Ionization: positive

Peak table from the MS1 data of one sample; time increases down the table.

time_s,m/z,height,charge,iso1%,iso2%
1003,570.586,3.1e1,-,-,-
1003,469.926,2.9e1,-,-,-
1003,517.448,1.8e1,-,-,-
1003,491.420,1.8e1,-,-,-
1003,742.718,1.6e1,-,-,-
1003,499.508,1.4e1,-,-,-
1003,430.916,7.5e1,-,-,-
1003,658.621,6.8e1,-,-,-
1003,566.895,4.2e1,-,-,-
1003,527.520,2.8e1,-,-,-
1003,186.147,2.3e1,-,-,-
1003,454.445,1.8e1,-,-,-
1004,648.637,7.6e1,-,-,-
1004,649.627,5.2e1,-,-,-
1004,635.624,4.9e1,-,-,-
1004,614.570,4.7e1,-,-,-
1004,686.663,4.4e1,-,-,-
1004,549.511,4.2e1,-,-,-
1004,443.343,3.9e1,-,-,-
1004,728.705,3.9e1,-,-,-
1004,645.612,3.3e1,-,-,-
1004,601.530,3.1e1,-,-,-
1004,562.538,7.0e1,-,-,-
1004,621.608,5.9e1,-,-,-
1004,612.537,3.8e1,-,-,-
1004,480.461,3.1e1,-,-,-
1004,529.417,2.5e1,-,-,-
1004,726.680,2.4e1,-,-,-
1004,530.850,2.2e1,-,-,-
1005,526.534,6.7e1,-,-,-
1005,607.587,6.5e1,-,-,-
1005,605.573,6.0e1,-,-,-
1005,508.484,5.3e1,-,-,-
1005,573.496,4.4e1,-,-,-
1005,631.589,4.1e1,-,-,-
1005,498.901,3.6e1,-,-,-
1005,587.535,3.3e1,-,-,-
1005,673.648,2.8e1,-,-,-
1005,514.517,2.7e1,-,-,-
1005,568.453,1.6e1,-,-,-
1005,676.678,7.5e1,-,-,-
1005,674.664,6.2e1,-,-,-
1005,638.649,5.8e1,-,-,-
1005,597.604,5.3e1,-,-,-
1005,623.625,4.3e1,-,-,-
1005,700.670,3.0e1,-,-,-
1005,559.497,2.6e1,-,-,-
1005,313.227,2.1e1,-,-,-
1005,149.933,1.8e1,-,-,-
1005,472.492,1.8e1,-,-,-
1005,673.872,1.3e1,-,-,-
1006,589.540,5.0e1,-,-,-
1006,628.575,4.8e1,-,-,-
1006,939.594,4.6e1,-,-,-
1006,940.599,4.5e1,-,-,-
1006,702.682,4.2e1,-,-,-
1006,659.622,3.7e1,-,-,-
1006,523.500,3.4e1,-,-,-
1006,528.450,1.6e1,-,-,-
1006,111.016,2.6e1,-,-,-
1006,490.444,1.9e1,-,-,-
1006,500.526,1.9e1,-,-,-
1006,870.774,1.6e1,-,-,-
1007,566.886,4.3e1,-,-,-
1007,696.646,3.0e1,-,-,-
1007,531.465,2.1e1,-,-,-
1007,136.018,1.8e1,-,-,-
1007,524.510,7.2e1,-,-,-
1007,623.621,5.7e1,-,-,-
1007,572.525,5.4e1,-,-,-
1007,482.471,3.5e1,-,-,-
1007,469.919,2.7e1,-,-,-
1007,671.613,2.5e1,-,-,-
1007,640.666,2.3e1,-,-,-
1007,521.475,2.3e1,-,-,-
1008,593.580,6.9e1,-,-,-
1008,676.664,6.6e1,-,-,-
1008,600.550,4.7e1,-,-,-
1008,613.529,3.1e1,-,-,-
1008,715.680,3.0e1,-,-,-
1008,722.736,2.7e1,-,-,-
1008,691.692,2.7e1,-,-,-
1008,471.337,2.5e1,-,-,-
1008,504.449,2.4e1,-,-,-
1008,217.101,1.4e1,-,-,-
1008,567.562,5.8e1,-,-,-
1008,617.577,5.7e1,-,-,-
1008,666.681,5.0e1,-,-,-
1008,615.545,4.8e1,-,-,-
1008,656.617,4.2e1,-,-,-
1008,665.683,3.4e1,-,-,-
1008,585.509,3.0e1,-,-,-
1008,685.635,2.6e1,-,-,-
1009,630.593,7.6e1,-,-,-
1009,674.651,6.9e1,-,-,-
1009,574.527,6.3e1,-,-,-
1009,687.644,3.5e1,-,-,-
1009,629.581,3.5e1,-,-,-
1009,479.429,1.3e1,-,-,-
1009,646.628,7.6e1,-,-,-
1009,664.667,7.0e1,-,-,-
1009,619.594,5.6e1,-,-,-
1009,539.538,5.1e1,-,-,-
1009,575.524,4.5e1,-,-,-
1009,663.659,4.0e1,-,-,-
1009,704.686,4.0e1,-,-,-
1009,482.462,3.3e1,-,-,-
1009,657.587,2.7e1,-,-,-
1009,102.129,2.1e1,-,-,-
1010,616.577,7.1e1,-,-,-
1010,698.660,3.9e1,-,-,-
1010,492.450,3.3e1,-,-,-
1010,506.474,3.0e1,-,-,-
1010,724.659,2.6e1,-,-,-
1010,327.250,1.9e1,-,-,-
1010,171.151,1.6e1,-,-,-
1010,609.607,6.0e1,-,-,-
1010,579.567,6.0e1,-,-,-
1010,654.626,4.4e1,-,-,-
1010,718.710,3.6e1,-,-,-
1010,535.489,3.4e1,-,-,-
1011,520.484,5.8e1,-,-,-
1011,706.704,3.2e1,-,-,-
1011,693.699,3.1e1,-,-,-
1011,544.113,2.3e1,-,-,-
1011,468.463,1.6e1,-,-,-
1011,357.261,1.6e1,-,-,-
1011,543.117,6.1e1,-,-,-
1011,676.672,6.0e1,-,-,-
1011,583.594,4.6e1,-,-,-
1011,561.516,4.0e1,-,-,-
1011,551.181,4.0e1,-,-,-
1011,544.473,3.4e1,-,-,-
1011,679.682,3.1e1,-,-,-
1011,673.649,2.7e1,-,-,-
1011,731.696,2.3e1,-,-,-
1011,341.262,2.2e1,-,-,-
1011,456.454,1.5e1,-,-,-
1011,727.662,1.4e1,-,-,-
1012,550.182,6.0e1,-,-,-
1012,586.533,5.3e1,-,-,-
1012,598.627,4.1e1,-,-,-
1012,626.563,3.6e1,-,-,-
1012,469.930,3.4e1,-,-,-
1012,552.179,3.0e1,-,-,-
1012,557.097,2.9e1,-,-,-
1012,518.470,2.9e1,-,-,-
1012,509.473,2.7e1,-,-,-
1012,103.959,2.3e1,-,-,-
1012,609.599,5.7e1,-,-,-
1012,573.508,4.9e1,-,-,-
1012,443.331,3.8e1,-,-,-
1012,500.516,2.4e1,-,-,-
1012,454.446,1.4e1,-,-,-
1013,362.926,6.9e1,-,-,-
1013,658.611,6.3e1,-,-,-
1013,579.559,5.9e1,-,-,-
1013,577.547,5.7e1,-,-,-
1013,532.475,5.1e1,-,-,-
1013,601.534,4.3e1,-,-,-
1013,506.467,3.6e1,-,-,-
1013,547.504,3.6e1,-,-,-
1013,571.478,3.0e1,-,-,-
1013,421.330,2.4e1,-,-,-
1013,495.465,1.8e1,-,-,-
1013,540.544,6.5e1,1,55,-
1013,565.547,5.7e1,-,-,-
1013,563.536,5.6e1,-,-,-
1013,642.600,5.5e1,-,-,-
1013,649.644,5.4e1,-,-,-
1013,528.552,3.5e1,-,-,-
1013,703.684,3.3e1,-,-,-
1013,726.675,2.3e1,-,-,-
1013,802.793,2.3e1,-,-,-
1013,743.682,1.5e1,-,-,-
1014,690.681,5.1e1,-,-,-
1014,547.488,4.3e1,-,-,-
1014,556.575,4.2e1,-,-,-
1014,611.624,4.2e1,-,-,-
1014,653.678,3.4e1,-,-,-
1014,326.880,2.9e1,-,-,-
1014,149.931,2.1e1,-,-,-
1014,613.537,4.2e1,-,-,-
1014,494.460,3.7e1,-,-,-
1014,102.088,2.6e1,-,-,-
1014,530.845,1.9e1,-,-,-
1014,610.464,1.5e1,-,-,-
1015,591.560,6.7e1,-,-,-
1015,566.893,4.8e1,-,-,-
1015,569.578,4.6e1,-,-,-
1015,670.628,4.4e1,-,-,-
1015,700.668,4.1e1,-,-,-
1015,525.510,4.0e1,-,-,-
1015,645.613,4.0e1,-,-,-
1015,659.625,3.7e1,-,-,-
1015,756.738,1.7e1,-,-,-
1015,629.573,4.6e1,-,-,-
1015,689.685,2.8e1,-,-,-
1015,584.492,2.5e1,-,-,-
1015,673.876,1.5e1,-,-,-
